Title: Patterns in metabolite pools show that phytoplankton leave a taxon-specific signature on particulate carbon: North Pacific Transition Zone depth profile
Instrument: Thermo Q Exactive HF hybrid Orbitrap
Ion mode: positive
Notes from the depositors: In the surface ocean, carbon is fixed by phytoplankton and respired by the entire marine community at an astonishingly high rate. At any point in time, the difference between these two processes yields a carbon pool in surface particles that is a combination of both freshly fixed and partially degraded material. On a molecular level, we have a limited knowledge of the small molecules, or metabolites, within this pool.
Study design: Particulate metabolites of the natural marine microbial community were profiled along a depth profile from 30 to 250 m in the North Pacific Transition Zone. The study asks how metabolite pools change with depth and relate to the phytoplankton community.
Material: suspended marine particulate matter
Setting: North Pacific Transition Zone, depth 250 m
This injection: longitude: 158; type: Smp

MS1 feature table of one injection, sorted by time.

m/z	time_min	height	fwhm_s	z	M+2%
142.098	10.93	5.1e4	6	-	-
315.543	10.93	4.4e4	29	-	-
117.066	10.93	3.5e4	10	-	-
366.049	10.93	3.3e4	12	-	-
170.010	10.94	1.4e5	13	-	-
602.068	10.94	7.4e4	29	-	-
475.551	10.94	6.7e4	34	-	-
111.039	10.94	6.3e4	16	-	-
793.571	10.94	6.1e4	13	-	-
446.553	10.94	5.4e4	29	-	-
358.510	10.94	4.5e4	7	-	-
284.048	10.94	3.8e4	23	-	-
522.563	10.94	3.4e4	7	-	-
339.547	10.94	3.3e4	9	-	-
504.048	10.94	2.7e4	12	-	-
164.960	10.96	1.4e5	11	-	-
94.547	10.96	1.4e5	8	-	-
211.984	10.96	1.3e5	14	-	-
127.098	10.96	1.1e5	6	-	-
172.007	10.96	1.1e5	11	-	-
221.957	10.96	1.0e5	11	-	-
600.020	10.96	1.0e5	10	-	-
548.066	10.96	1.0e5	10	-	-
103.051	10.96	9.5e4	8	-	-
185.981	10.96	8.8e4	12	-	-
368.546	10.96	8.4e4	31	-	-
741.565	10.96	8.0e4	10	1	53
73.532	10.96	7.4e4	12	-	-
717.561	10.96	7.1e4	19	-	-
598.023	10.96	7.0e4	15	-	-
825.064	10.96	6.9e4	35	-	-
599.022	10.96	6.8e4	19	-	-
762.026	10.96	6.2e4	21	-	-
115.060	10.96	5.8e4	5	-	-
184.968	10.96	5.7e4	13	-	-
174.995	10.96	5.0e4	13	-	-
496.061	10.96	4.8e4	15	-	-
182.970	10.96	4.5e4	11	-	-
686.564	10.96	4.4e4	7	-	-
325.967	10.96	4.1e4	7	-	-
369.544	10.96	3.9e4	16	-	-
239.037	10.96	3.1e4	7	-	-
115.958	10.96	3.1e4	7	-	-
211.978	10.96	2.9e4	9	-	-
488.971	10.96	2.6e4	7	-	-
217.963	10.97	1.5e5	10	-	-
580.558	10.97	1.4e5	24	-	-
236.987	10.97	8.0e4	13	-	-
156.978	10.97	7.2e4	10	-	-
761.027	10.97	7.2e4	15	-	-
870.579	10.97	6.3e4	29	-	-
792.571	10.97	6.3e4	15	-	-
523.562	10.97	6.2e4	27	-	-
763.024	10.97	5.9e4	17	-	-
421.049	10.97	5.5e4	7	-	-
362.555	10.97	5.4e4	21	-	-
168.961	10.97	5.2e4	17	-	-
170.958	10.97	4.3e4	37	-	-
438.014	10.97	3.1e4	6	-	-
872.576	10.99	1.5e5	22	-	-
505.048	10.99	1.3e5	35	-	-
158.981	10.99	1.1e5	12	-	-
527.555	10.99	9.5e4	15	-	-
234.990	10.99	5.4e4	11	-	-
238.984	10.99	5.3e4	13	-	-
202.003	10.99	4.7e4	19	-	-
174.988	10.99	4.5e4	8	-	-
549.564	10.99	4.2e4	7	-	-
486.974	10.99	3.5e4	10	-	-
327.964	10.99	3.5e4	8	-	-
260.987	10.99	3.4e4	18	-	-
360.507	10.99	3.4e4	9	-	-
174.004	10.99	3.4e4	8	-	-
340.546	10.99	3.3e4	7	-	-
760.027	11.00	7.4e4	10	-	-
602.017	11.00	6.3e4	9	1	47
759.030	11.00	5.7e4	19	-	-
791.572	11.00	5.2e4	23	-	-
115.059	11.00	5.1e4	11	-	-
200.002	11.00	4.8e4	42	-	-
346.038	11.00	3.7e4	7	-	-
827.059	11.00	3.6e4	7	-	-
262.984	11.00	3.1e4	7	-	-
526.558	11.02	1.4e5	20	-	-
500.055	11.02	1.3e5	32	-	-
879.065	11.02	1.3e5	22	1	-
738.571	11.02	9.3e4	19	-	-
608.558	11.02	7.5e4	19	-	-
234.041	11.02	5.6e4	42	-	-
659.064	11.02	5.3e4	20	-	-
178.041	11.02	4.6e4	36	-	-
359.508	11.04	4.9e4	13	-	-
718.022	11.04	3.9e4	7	-	-
172.991	11.05	1.3e5	12	-	-
258.990	11.07	2.6e4	13	-	-
245.113	11.08	9.9e4	6	-	-
192.046	11.08	9.3e4	5	-	-
293.017	11.08	6.0e4	4	-	-
277.953	11.08	5.7e4	6	-	-
198.965	11.08	5.4e4	6	-	-
301.906	11.08	5.1e4	5	-	-
200.962	11.08	4.6e4	6	-	-
275.956	11.08	4.6e4	4	-	-
194.044	11.08	3.5e4	4	-	-
203.103	11.08	2.9e4	12	-	-
144.102	11.08	2.8e4	29	-	-
145.108	11.08	2.6e4	11	-	-
259.987	11.10	1.2e5	7	-	-
185.031	11.10	1.1e5	32	-	-
127.098	11.10	9.9e4	15	-	-
116.082	11.10	8.8e4	52	-	-
81.045	11.10	8.4e4	171	-	-
161.014	11.10	8.1e4	21	-	-
238.123	11.10	6.7e4	6	-	-
812.140	11.10	5.5e4	26	-	-
88.087	11.10	5.2e4	30	-	-
258.985	11.10	5.1e4	9	-	-
216.963	11.10	3.2e4	7	-	-
260.953	11.10	3.0e4	5	-	-
126.055	11.10	3.0e4	24	-	-
257.990	11.11	1.2e5	11	-	-
200.994	11.11	1.1e5	21	-	-
256.987	11.11	6.4e4	7	-	-
242.987	11.11	4.9e4	14	-	-
286.977	11.11	4.7e4	14	-	-
255.087	11.11	4.7e4	6	-	-
447.692	11.11	3.8e4	28	-	-
270.148	11.11	3.7e4	11	-	-
252.144	11.11	3.4e4	19	-	-
250.129	11.11	3.4e4	5	-	-
261.984	11.11	3.2e4	7	-	-
210.076	11.11	3.2e4	6	-	-
218.960	11.11	2.6e4	4	-	-
134.101	11.11	2.5e4	5	-	-
323.044	11.11	2.4e4	4	-	-
343.055	11.13	5.4e4	5	-	-
241.025	11.13	5.1e4	28	-	-
244.984	11.14	3.4e4	25	-	-
73.077	11.14	2.7e4	13	-	-
539.227	11.14	2.6e4	11	-	-
136.076	11.14	2.6e4	15	-	-
152.039	11.16	2.5e4	11	-	-
242.021	11.17	1.2e5	32	-	-
213.094	11.17	8.6e4	20	-	-
214.975	11.17	8.0e4	26	-	-
151.062	11.17	7.8e4	9	-	-
148.043	11.17	4.7e4	9	-	-
288.974	11.17	3.2e4	9	-	-
166.086	11.17	2.8e4	17	-	-
188.128	11.17	2.6e4	23	-	-
498.950	11.17	2.6e4	15	-	-
220.070	11.17	2.5e4	6	-	-
193.053	11.19	8.3e4	9	-	-
165.064	11.19	6.2e4	10	-	-
311.068	11.19	4.6e4	31	-	-
181.048	11.19	3.2e4	27	-	-
165.051	11.19	3.2e4	18	-	-
182.118	11.19	2.8e4	21	-	-
120.066	11.19	2.7e4	13	-	-
270.012	11.19	2.6e4	18	-	-
147.113	11.21	4.9e4	30	-	-
216.972	11.21	3.9e4	82	-	-
63.067	11.21	2.5e4	7	-	-
172.116	11.22	1.2e5	145	-	-
181.170	11.22	1.0e5	316	-	-
309.041	11.22	2.8e4	15	-	-
103.087	11.24	8.8e4	55	-	-
183.037	11.24	7.5e4	20	-	-
135.067	11.24	5.2e4	160	-	-
223.096	11.24	3.6e4	8	-	-
130.134	11.24	3.5e4	17	-	-
120.102	11.24	3.2e4	15	-	-
85.077	11.24	3.1e4	28	-	-
183.161	11.24	3.0e4	24	-	-
279.001	11.24	2.8e4	28	-	-
501.914	11.24	2.8e4	24	-	-
180.159	11.25	3.1e4	107	-	-
74.072	11.25	2.8e4	16	-	-
137.082	11.25	2.6e4	13	-	-
220.118	11.27	6.0e4	12	-	-
137.071	11.27	5.2e4	41	-	-
115.059	11.27	2.9e4	14	-	-
89.035	11.27	2.8e4	31	-	-
141.102	11.27	2.7e4	19	-	-
174.113	11.27	2.6e4	14	-	-
130.065	11.27	2.6e4	24	-	-
102.075	11.28	3.0e4	46	-	-
439.211	11.30	3.2e4	31	-	-
227.139	11.30	2.5e4	43	-	-
216.123	11.31	6.3e4	16	-	-
94.546	11.33	1.1e5	12	-	-
241.004	11.33	4.1e4	52	-	-
147.076	11.33	4.1e4	17	-	-
234.070	11.33	3.9e4	14	-	-
288.290	11.33	3.0e4	21	-	-
231.134	11.34	1.1e5	154	-	-
161.033	11.34	7.8e4	50	-	-
139.087	11.34	7.6e4	217	-	-
193.109	11.34	3.6e4	36	-	-
244.119	11.34	3.3e4	52	-	-
146.081	11.34	3.0e4	29	-	-
211.097	11.34	2.8e4	8	-	-
152.071	11.34	2.8e4	39	-	-
132.066	11.34	2.6e4	14	-	-
120.066	11.34	2.5e4	6	-	-
150.091	11.34	2.5e4	51	-	-
187.144	11.36	5.4e4	95	-	-
123.055	11.36	4.5e4	22	-	-
122.097	11.36	3.9e4	248	-	-
184.108	11.36	3.8e4	15	-	-
229.118	11.36	3.5e4	16	-	-
153.091	11.36	3.1e4	20	-	-
352.980	11.36	3.0e4	25	-	-
231.124	11.36	3.0e4	35	-	-
217.008	11.36	2.9e4	24	-	-
227.525	11.36	2.8e4	12	-	-
292.023	11.36	2.6e4	19	-	-
144.077	11.36	2.6e4	27	-	-
96.081	11.37	3.3e4	36	-	-
96.056	11.39	4.5e4	217	-	-
246.134	11.39	4.2e4	40	-	-
242.039	11.39	3.8e4	47	-	-
193.063	11.39	2.5e4	6	-	-
94.547	11.40	7.3e4	7	-	-
206.103	11.40	6.1e4	14	-	-
163.030	11.40	3.4e4	42	-	-
145.097	11.40	2.7e4	5	-	-
397.971	11.40	2.6e4	7	-	-
146.092	11.42	8.9e4	13	-	-
198.124	11.42	5.0e4	15	-	-
84.058	11.43	5.9e4	31	-	-
223.097	11.43	2.7e4	11	-	-
416.997	11.43	2.7e4	24	-	-
165.064	11.45	7.0e4	14	-	-
160.097	11.45	6.0e4	151	-	-
189.114	11.45	4.9e4	123	-	-
98.061	11.45	3.8e4	217	-	-
133.105	11.45	3.0e4	93	-	-
156.138	11.45	2.7e4	16	-	-
128.107	11.47	2.5e4	21	-	-
247.167	11.48	6.5e4	187	-	-
214.107	11.48	3.4e4	9	-	-
134.118	11.48	3.3e4	112	-	-
271.008	11.48	2.8e4	20	-	-
139.098	11.48	2.7e4	6	-	-
158.081	11.48	2.7e4	40	-	-
149.071	11.48	2.6e4	6	-	-
223.039	11.48	2.6e4	41	-	-
163.098	11.50	6.7e4	181	-	-
126.091	11.50	3.7e4	106	-	-
333.027	11.50	3.2e4	41	-	-
274.274	11.50	3.0e4	44	-	-
357.098	11.50	2.6e4	27	-	-
140.047	11.50	2.6e4	9	-	-
170.092	11.50	2.5e4	10	-	-
285.030	11.51	7.9e4	43	-	-
112.051	11.51	7.8e4	215	-	-
126.078	11.51	5.9e4	131	-	-
303.119	11.51	5.7e4	9	-	-
228.123	11.51	4.9e4	76	-	-
188.092	11.51	3.8e4	17	-	-
120.091	11.51	3.2e4	31	-	-
274.057	11.51	3.0e4	11	-	-
182.129	11.51	3.0e4	43	-	-
93.045	11.51	2.5e4	28	-	-
139.027	11.53	3.5e4	16	-	-
116.002	11.53	3.4e4	23	-	-
336.326	11.53	3.2e4	17	-	-
64.065	11.54	5.2e4	48	-	-
107.061	11.54	3.7e4	120	-	-
171.076	11.54	3.4e4	7	-	-
153.066	11.54	3.3e4	96	-	-
137.107	11.54	2.6e4	6	-	-
119.069	11.54	2.5e4	18	-	-
84.045	11.56	1.1e5	12	-	-
136.076	11.56	2.6e4	11	-	-
227.524	11.59	3.0e4	25	-	-
234.077	11.62	1.2e5	101	-	-
165.008	11.62	8.8e4	38	-	-
148.087	11.62	6.2e4	132	-	-
151.070	11.62	5.9e4	10	-	-
415.107	11.62	5.2e4	9	-	-
167.007	11.62	4.4e4	35	-	-
107.086	11.62	3.3e4	55	-	-
201.057	11.62	2.8e4	22	-	-
156.102	11.62	2.6e4	11	-	-
413.110	11.63	9.4e4	12	-	-
337.153	11.63	7.4e4	10	-	-
89.042	11.63	7.2e4	7	-	-
102.046	11.63	6.8e4	10	-	-
187.127	11.63	4.4e4	100	-	-
232.119	11.63	4.3e4	122	-	-
418.160	11.63	3.4e4	12	-	-
158.027	11.63	3.1e4	54	-	-
213.094	11.65	9.0e4	15	-	-
416.217	11.65	8.3e4	9	-	-
444.271	11.65	8.0e4	15	-	-
183.037	11.65	7.0e4	10	-	-
564.130	11.65	6.0e4	9	-	-
133.059	11.65	5.3e4	14	-	-
355.164	11.65	3.3e4	6	-	-
181.097	11.65	2.7e4	41	-	-
141.102	11.65	2.5e4	12	-	-
130.134	11.65	2.5e4	18	-	-
168.069	11.66	9.8e4	129	-	-
282.030	11.66	4.5e4	46	-	-
374.195	11.66	3.2e4	8	-	-
376.142	11.66	3.1e4	9	-	-
142.123	11.66	3.1e4	26	-	-
243.207	11.66	3.0e4	40	-	-
195.113	11.66	2.9e4	31	-	-
177.113	11.66	2.8e4	8	-	-
213.123	11.68	1.3e5	138	-	-
63.058	11.68	8.8e4	51	-	-
230.140	11.68	6.7e4	120	-	-
401.248	11.68	4.2e4	119	-	-
376.130	11.68	3.2e4	6	-	-
137.082	11.68	2.8e4	7	-	-
214.100	11.69	1.4e5	95	1	-
384.221	11.69	4.4e4	189	-	-
150.066	11.69	3.9e4	107	-	-
253.078	11.69	3.6e4	8	-	-
147.977	11.69	2.9e4	19	-	-
145.064	11.69	2.6e4	17	-	-
204.123	11.71	1.3e5	8	-	-
143.067	11.71	1.2e5	49	-	-
193.134	11.71	6.0e4	185	-	-
116.002	11.71	2.7e4	6	-	-
169.122	11.71	2.5e4	35	-	-
94.546	11.72	1.5e5	18	-	-
333.129	11.72	1.2e5	9	-	-
145.076	11.72	3.7e4	216	-	-
164.118	11.72	2.9e4	25	-	-
188.128	11.72	2.9e4	46	-	-
145.097	11.72	2.8e4	18	-	-
161.096	11.72	2.7e4	49	-	-
150.112	11.74	3.2e4	77	-	-
242.223	11.74	3.1e4	18	-	-
128.107	11.74	3.1e4	40	-	-
220.119	11.74	2.9e4	12	-	-
315.301	11.74	2.7e4	14	-	-
318.112	11.74	2.7e4	9	-	-
63.067	11.74	2.5e4	10	-	-
274.057	11.76	2.9e4	22	-	-
181.122	11.76	2.6e4	57	-	-
96.081	11.76	2.5e4	13	-	-
373.962	11.77	4.3e4	33	-	-
414.990	11.79	9.3e4	16	-	-
166.083	11.79	8.1e4	45	-	-
205.109	11.79	3.1e4	105	-	-
153.091	11.79	2.9e4	20	-	-
199.998	11.79	2.8e4	30	-	-
239.128	11.79	2.7e4	43	-	-
416.986	11.80	3.6e4	6	-	-
201.123	11.80	3.1e4	7	-	-
94.546	11.82	1.3e5	15	-	-
139.050	11.82	4.7e4	127	-	-
185.034	11.82	3.5e4	38	-	-
196.145	11.83	2.8e4	8	-	-
233.980	11.85	3.7e4	90	-	-
119.069	11.85	2.8e4	13	-	-
225.207	11.86	8.0e4	219	-	-
394.007	11.86	3.4e4	47	-	-
87.045	11.86	2.5e4	9	-	-
266.223	11.88	4.3e4	86	-	-
113.091	11.89	7.0e4	195	-	-
130.123	11.89	4.6e4	54	-	-
126.055	11.89	2.6e4	34	-	-
176.093	11.89	2.6e4	11	-	-
240.986	11.89	2.5e4	13	-	-
134.071	11.91	4.2e4	111	-	-
234.134	11.91	2.9e4	72	-	-
167.154	11.94	4.3e4	125	-	-
128.071	11.94	3.9e4	97	-	-
227.523	11.94	3.0e4	76	-	-
543.942	11.94	2.8e4	16	-	-
259.987	11.94	2.6e4	12	-	-
243.207	11.94	2.4e4	5	-	-
118.062	11.95	6.9e4	13	-	-
115.059	11.95	2.8e4	16	-	-
106.050	11.97	7.1e4	8	-	-
277.088	11.97	3.8e4	139	-	-
139.027	11.97	3.1e4	5	-	-
169.046	11.98	2.7e4	59	-	-
183.073	11.98	2.6e4	25	-	-
218.139	12.00	2.7e4	14	-	-
178.098	12.01	4.0e4	139	-	-
145.097	12.01	2.7e4	30	-	-
162.103	12.03	3.4e4	171	-	-
143.055	12.03	2.5e4	6	-	-
157.170	12.05	6.5e4	51	-	-
353.207	12.05	4.2e4	191	-	-
145.061	12.05	4.2e4	13	-	-
397.972	12.05	3.0e4	40	-	-
156.138	12.05	3.0e4	44	-	-
158.081	12.05	3.0e4	30	-	-
96.081	12.05	2.6e4	22	-	-
181.082	12.05	2.5e4	31	-	-
88.040	12.06	1.1e5	9	-	-
278.212	12.06	5.2e4	80	-	-
